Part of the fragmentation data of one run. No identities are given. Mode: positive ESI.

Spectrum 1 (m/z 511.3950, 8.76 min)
faint (below 8%)	81.069 85.103 109.093 123.065 139.018 139.106 142.025 213.214 250.254 282.280 314.306 329.317 339.317 381.170 391.371 438.373 439.372 440.381 478.380 492.404 494.148 496.372 508.370 508.489 508.583 509.416 509.544
intense (above 33% of base peak)	511.399

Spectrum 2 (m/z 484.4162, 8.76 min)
faint (below 8%)	85.106 271.704 285.242 363.339 446.404 464.379 466.457 481.372 482.378
moderate (8-33%)	252.271 265.271 282.280 283.284 465.453 466.403 467.408 481.414 482.420
intense (above 33% of base peak)	264.269 464.450 484.413

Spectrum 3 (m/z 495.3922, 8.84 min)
faint (below 8%)	81.069 116.996 436.371
moderate (8-33%)	267.171 435.357 457.342
intense (above 33% of base peak)	98.983

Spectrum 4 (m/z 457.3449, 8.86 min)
faint (below 8%)	85.103 88.071 89.060 132.065 170.192 182.094 183.168 191.082 216.942 227.198 238.107 271.222 281.051 285.263 289.159 350.372 371.187 376.392 381.353 396.390 399.366 412.406 420.293 437.159 438.117 440.395 455.332
intense (above 33% of base peak)	457.343

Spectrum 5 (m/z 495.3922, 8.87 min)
moderate (8-33%)	267.172 435.361 457.339
intense (above 33% of base peak)	98.983

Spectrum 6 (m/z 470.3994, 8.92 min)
faint (below 8%)	124.078 440.381 467.385 467.542 468.377 468.410
moderate (8-33%)	470.402
intense (above 33% of base peak)	438.374 439.373

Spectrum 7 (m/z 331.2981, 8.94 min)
faint (below 8%)	93.067 97.062 117.067 131.083 247.217 288.129 296.159 299.186 329.284
moderate (8-33%)	329.160
intense (above 33% of base peak)	331.300

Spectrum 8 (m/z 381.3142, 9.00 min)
faint (below 8%)	129.068 158.066 166.976 178.132 181.104 183.083 201.126 249.255 254.171 319.305 323.345 338.337 352.350 355.196
moderate (8-33%)	95.084 213.173 340.362 350.348 351.305 361.356 361.385 366.303 378.356
intense (above 33% of base peak)	173.095 174.100 379.368 381.314

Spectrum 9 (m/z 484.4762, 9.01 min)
faint (below 8%)	95.086 244.168 302.312 439.408 464.451
moderate (8-33%)	200.200 254.282 264.269 267.285 285.299 303.314 448.451 482.410
intense (above 33% of base peak)	266.285 284.295 466.462 467.468 484.470

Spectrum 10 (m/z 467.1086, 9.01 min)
faint (below 8%)	85.100 89.060 95.084 123.118 128.145 170.089 185.151 193.002 199.996 204.997 206.003 219.980 226.232 237.993 239.147 251.911 282.039 288.214 361.120 403.168 448.360 449.405 451.392 464.415 465.371
moderate (8-33%)	264.268 438.377
intense (above 33% of base peak)	467.109

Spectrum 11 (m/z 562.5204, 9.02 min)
faint (below 8%)	85.103 175.146 247.238 279.231 501.399 525.462 548.498 560.319 560.394
moderate (8-33%)	121.101 124.084 125.083 126.067 163.146 173.131 175.128 262.256 263.238 282.284 310.309 544.502 559.383 559.472 560.476
intense (above 33% of base peak)	280.262 298.272 324.288 562.523

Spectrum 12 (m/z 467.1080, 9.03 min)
faint (below 8%)	86.093 98.995 131.082 135.116 137.135 140.144 142.045 168.110 185.149 193.965 197.124 211.206 221.139 238.006 242.155 283.040 349.100 369.371 393.110 402.715 438.380 452.354 464.442
moderate (8-33%)	133.089 200.201 449.391 465.388
intense (above 33% of base peak)	467.110

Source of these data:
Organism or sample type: Homo sapiens
Mass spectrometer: maXis
Study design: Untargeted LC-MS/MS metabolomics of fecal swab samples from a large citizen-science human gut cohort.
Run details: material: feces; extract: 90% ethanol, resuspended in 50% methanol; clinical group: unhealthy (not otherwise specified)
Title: AmericanGut3K dataset
